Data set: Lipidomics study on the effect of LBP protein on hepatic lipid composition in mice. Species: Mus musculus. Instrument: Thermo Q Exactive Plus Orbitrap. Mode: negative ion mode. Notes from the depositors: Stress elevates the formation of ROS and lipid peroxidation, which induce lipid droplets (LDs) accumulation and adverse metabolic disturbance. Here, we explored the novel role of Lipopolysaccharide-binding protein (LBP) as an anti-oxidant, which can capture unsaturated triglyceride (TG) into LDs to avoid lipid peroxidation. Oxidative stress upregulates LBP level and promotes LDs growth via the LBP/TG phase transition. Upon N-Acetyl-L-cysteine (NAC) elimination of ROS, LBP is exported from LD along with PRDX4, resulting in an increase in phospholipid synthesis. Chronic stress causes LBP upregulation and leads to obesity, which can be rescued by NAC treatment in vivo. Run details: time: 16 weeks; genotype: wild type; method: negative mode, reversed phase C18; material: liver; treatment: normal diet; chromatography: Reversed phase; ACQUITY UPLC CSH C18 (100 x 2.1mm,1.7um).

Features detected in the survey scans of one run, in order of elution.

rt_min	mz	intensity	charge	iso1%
11.34	296.229	4.0e4	-	-
11.36	1030.548	2.4e5	1	52
11.36	756.550	1.7e5	1	55
11.36	1500.906	1.6e5	-	-
11.36	917.573	1.3e5	1	39
11.36	916.564	1.0e5	-	-
11.36	344.133	1.0e5	-	-
11.36	974.531	9.3e4	-	-
11.36	1014.569	9.0e4	-	-
11.36	886.554	8.4e4	-	-
11.36	204.955	8.1e4	-	-
11.36	361.161	7.7e4	-	-
11.36	294.177	7.7e4	-	-
11.36	225.147	7.6e4	-	-
11.36	982.495	7.5e4	-	-
11.36	1042.518	6.9e4	-	-
11.36	908.633	6.2e4	-	-
11.36	208.407	5.9e4	-	-
11.36	289.883	5.5e4	-	-
11.36	325.236	5.2e4	-	-
11.36	1088.514	4.7e4	-	-
11.36	221.153	4.5e4	-	-
11.36	299.000	4.4e4	-	-
11.36	248.055	4.1e4	-	-
11.36	215.063	4.1e4	-	-
11.36	317.158	3.9e4	-	-
11.36	229.179	3.9e4	-	-
11.36	223.096	3.6e4	-	-
11.38	818.567	2.4e5	1	50
11.38	862.552	2.2e5	1	34
11.38	301.539	1.5e5	-	-
11.38	1240.523	8.7e4	-	-
11.38	472.333	6.1e4	-	-
11.38	379.919	6.0e4	-	-
11.38	289.127	6.0e4	-	-
11.38	1162.506	4.5e4	-	-
11.38	202.938	4.4e4	-	-
11.38	572.175	4.3e4	-	-
11.38	299.221	4.1e4	-	-
11.38	269.138	4.0e4	-	-
11.38	223.976	3.8e4	-	-
11.41	213.013	7.8e4	-	-
11.41	930.541	6.7e4	-	-
11.41	293.210	5.2e4	-	-
11.41	390.903	4.6e4	-	-
11.41	299.958	4.0e4	-	-
11.41	311.184	3.7e4	-	-
11.43	991.628	1.1e5	-	-
11.43	1249.806	6.4e4	-	-
11.45	939.625	6.1e4	1	63
11.45	396.890	5.5e4	-	-
11.45	608.807	3.7e4	-	-
11.48	508.873	9.7e4	-	-
11.48	965.614	6.1e4	-	-
11.48	820.579	5.3e4	-	-
11.48	215.030	3.9e4	-	-
11.48	506.858	3.8e4	-	-
11.50	357.876	3.7e4	-	-
11.50	248.885	3.7e4	-	-
11.50	700.478	3.6e4	-	-
11.52	254.915	1.9e5	-	-
11.52	275.148	4.3e4	-	-
11.52	728.809	4.1e4	-	-
11.52	360.972	4.1e4	-	-
11.54	728.556	2.4e5	1	47
11.54	288.934	8.6e4	-	-
11.54	884.635	7.1e4	1	62
11.54	520.833	6.6e4	-	-
11.54	537.897	4.5e4	-	-
11.54	712.834	4.0e4	-	-
11.54	271.153	3.7e4	-	-
11.54	568.837	3.6e4	-	-
11.56	776.556	2.2e5	1	49
11.56	844.544	6.7e4	-	-
11.56	214.949	5.1e4	-	-
11.59	926.606	2.3e5	1	56
11.59	718.535	1.4e5	1	44
11.59	994.593	1.1e5	1	67
11.59	472.914	4.8e4	-	-
11.59	1062.580	4.5e4	-	-
11.59	724.803	4.5e4	-	-
11.59	312.873	3.7e4	-	-
11.61	600.510	1.4e5	-	-
11.61	707.524	9.0e4	-	-
11.61	229.179	4.0e4	-	-
11.61	493.850	3.8e4	-	-
11.61	636.824	3.7e4	-	-
11.63	805.575	5.1e4	-	-
11.63	885.545	4.3e4	-	-
11.66	388.871	1.0e5	-	-
11.66	752.556	6.3e4	-	-
11.66	482.872	5.5e4	-	-
11.66	594.850	4.5e4	-	-
11.66	906.541	3.8e4	-	-
11.68	948.512	2.4e5	1	47
11.68	802.510	1.1e5	-	-
11.68	1084.486	9.0e4	-	-
11.68	942.496	8.0e4	-	-
11.68	838.554	7.5e4	-	-
11.68	874.508	7.3e4	-	-
11.68	820.582	7.3e4	-	-
11.68	870.497	6.7e4	-	-
11.68	540.818	5.5e4	-	-
11.68	254.773	4.1e4	-	-
11.68	443.828	3.6e4	-	-
11.70	320.884	1.4e5	-	-
11.70	1016.499	1.3e5	1	80
11.70	456.858	1.3e5	-	-
11.70	1175.282	6.8e4	-	-
11.70	215.066	5.4e4	-	-
11.70	1174.284	5.2e4	-	-
11.70	938.484	4.8e4	-	-
11.70	223.096	3.6e4	-	-
11.73	862.553	2.6e5	1	42
11.73	930.541	1.0e5	-	-
11.73	744.476	1.0e5	-	-
11.73	745.480	9.7e4	-	-
11.73	370.884	5.1e4	-	-
11.73	662.570	4.7e4	-	-
11.73	589.898	4.2e4	-	-
11.73	662.831	3.9e4	-	-
11.75	702.808	5.8e4	-	-
11.75	469.018	3.9e4	-	-
11.77	800.622	1.1e5	1	65
11.77	214.992	4.5e4	-	-
11.80	906.629	9.5e4	1	60
11.80	700.478	3.8e4	-	-
11.80	797.585	3.7e4	-	-
11.82	1618.871	2.6e5	1	102
11.82	1686.854	1.1e5	1	87
11.82	834.913	6.7e4	2	64
11.82	1518.391	6.1e4	-	-
11.82	1567.862	3.8e4	-	-
11.84	933.915	5.0e4	-	-
11.84	902.898	4.5e4	-	-
11.84	830.587	4.0e4	-	-
11.87	911.643	1.1e5	1	74
11.87	266.019	3.6e4	-	-
11.89	884.635	8.6e4	-	-
11.89	604.807	4.7e4	-	-
11.89	352.910	4.0e4	-	-
11.91	802.572	1.2e5	-	-
11.91	846.618	1.2e5	1	43
11.91	1279.819	1.0e5	1	81
11.93	885.628	1.8e5	1	40
11.93	771.569	1.5e5	-	-
11.93	1263.825	1.5e5	1	72
11.93	953.615	7.0e4	-	-
11.93	849.665	5.5e4	-	-
11.93	786.838	5.5e4	-	-
11.93	568.836	4.6e4	-	-
11.93	650.794	4.2e4	-	-
11.93	214.988	3.6e4	-	-
11.96	846.559	6.9e4	-	-
11.96	332.858	5.7e4	-	-
11.96	262.805	4.5e4	-	-
11.96	802.813	4.1e4	-	-
11.96	522.831	3.8e4	-	-
11.98	792.608	6.3e4	-	-
11.98	634.887	4.1e4	-	-
11.98	469.107	4.1e4	-	-
11.98	460.822	4.1e4	-	-
12.00	430.859	4.6e4	-	-
12.00	776.811	4.4e4	-	-
12.02	524.845	1.3e5	-	-
12.02	691.461	1.3e5	1	51
12.02	644.847	7.0e4	-	-
12.02	609.554	6.7e4	-	-
12.02	420.903	6.0e4	-	-
12.02	432.862	5.0e4	-	-
12.02	594.839	4.7e4	-	-
12.02	511.850	4.3e4	-	-
12.05	692.851	6.8e4	-	-
12.05	728.807	4.8e4	-	-
12.05	550.860	4.7e4	-	-
12.05	792.789	4.4e4	-	-
12.05	540.901	4.2e4	-	-
12.05	686.833	4.2e4	-	-
12.05	704.810	4.2e4	-	-
12.05	336.892	3.9e4	-	-
12.05	754.820	3.8e4	-	-
12.05	299.148	3.6e4	-	-
12.07	1187.744	1.2e5	1	73
12.07	843.656	1.2e5	-	-
12.07	624.865	1.1e5	-	-
12.07	254.773	5.0e4	-	-
12.07	740.843	4.7e4	-	-
12.07	514.817	3.7e4	-	-
12.07	537.854	3.6e4	-	-
12.09	350.123	4.4e4	-	-
12.09	249.148	3.7e4	-	-
12.12	357.875	4.0e4	-	-
12.14	780.587	8.4e4	-	-
12.14	446.829	3.9e4	-	-
12.16	1496.912	8.8e4	1	82
12.16	1485.911	6.2e4	-	-
12.16	714.840	5.8e4	-	-
12.16	618.847	5.3e4	-	-
12.16	724.801	5.3e4	-	-
12.16	537.897	4.2e4	-	-
